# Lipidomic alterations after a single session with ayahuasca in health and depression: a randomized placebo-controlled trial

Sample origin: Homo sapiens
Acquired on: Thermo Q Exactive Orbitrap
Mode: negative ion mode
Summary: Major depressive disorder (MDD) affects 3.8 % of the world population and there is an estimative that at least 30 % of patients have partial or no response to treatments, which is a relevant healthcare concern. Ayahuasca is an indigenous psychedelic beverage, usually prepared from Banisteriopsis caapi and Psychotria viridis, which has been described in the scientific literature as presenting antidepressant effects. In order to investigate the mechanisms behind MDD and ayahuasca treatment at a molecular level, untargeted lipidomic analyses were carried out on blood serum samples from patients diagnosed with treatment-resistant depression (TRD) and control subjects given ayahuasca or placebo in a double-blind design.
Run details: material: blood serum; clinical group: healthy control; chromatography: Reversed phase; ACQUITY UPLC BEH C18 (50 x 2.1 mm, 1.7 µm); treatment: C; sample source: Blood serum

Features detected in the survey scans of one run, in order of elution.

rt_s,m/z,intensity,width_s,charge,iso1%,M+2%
782,328.1686,1.6e5,4,-,-,-
782,112.0767,1.6e5,4,-,-,-
783,592.2809,3.1e5,9,-,-,-
783,407.1478,2.5e5,8,-,-,-
783,355.1118,1.9e5,6,-,-,-
783,369.2647,1.9e5,8,-,-,-
783,367.1164,1.9e5,5,-,-,-
783,214.1530,1.7e5,5,-,-,-
784,307.0955,4.3e5,50,-,-,-
784,323.0211,3.2e5,22,-,-,-
784,259.0824,2.7e5,22,-,-,-
784,277.9361,2.5e5,20,-,-,-
784,355.1351,2.1e5,11,-,-,-
784,479.2055,1.9e5,5,-,-,-
784,319.1397,1.9e5,6,-,-,-
784,412.9802,1.8e5,10,-,-,-
785,397.1618,3.3e5,58,-,-,-
785,182.9499,2.7e5,33,-,-,-
785,465.1897,2.1e5,8,-,-,-
785,351.1216,3.8e5,36,-,-,-
785,778.5873,3.0e5,13,-,-,-
785,266.1516,2.7e5,9,-,-,-
786,491.2453,2.8e5,16,-,-,-
786,203.0926,2.8e5,34,-,-,-
786,561.2877,2.2e5,9,-,-,-
786,313.2749,2.2e5,9,-,-,-
786,327.2177,2.1e5,3,-,-,-
786,160.9738,1.7e5,4,-,-,-
787,130.9922,4.4e5,11,-,-,-
787,380.0326,4.0e5,24,-,-,-
787,593.2768,3.5e5,23,-,-,-
787,367.2616,2.7e5,13,-,-,-
787,776.6151,2.4e5,8,-,-,-
787,329.1972,2.3e5,5,-,-,-
787,419.2283,2.3e5,8,-,-,-
787,231.1237,2.3e5,9,-,-,-
787,269.1033,2.2e5,7,-,-,-
787,403.2336,2.1e5,9,-,-,-
787,323.0904,2.0e5,9,-,-,-
787,113.9263,1.9e5,21,-,-,-
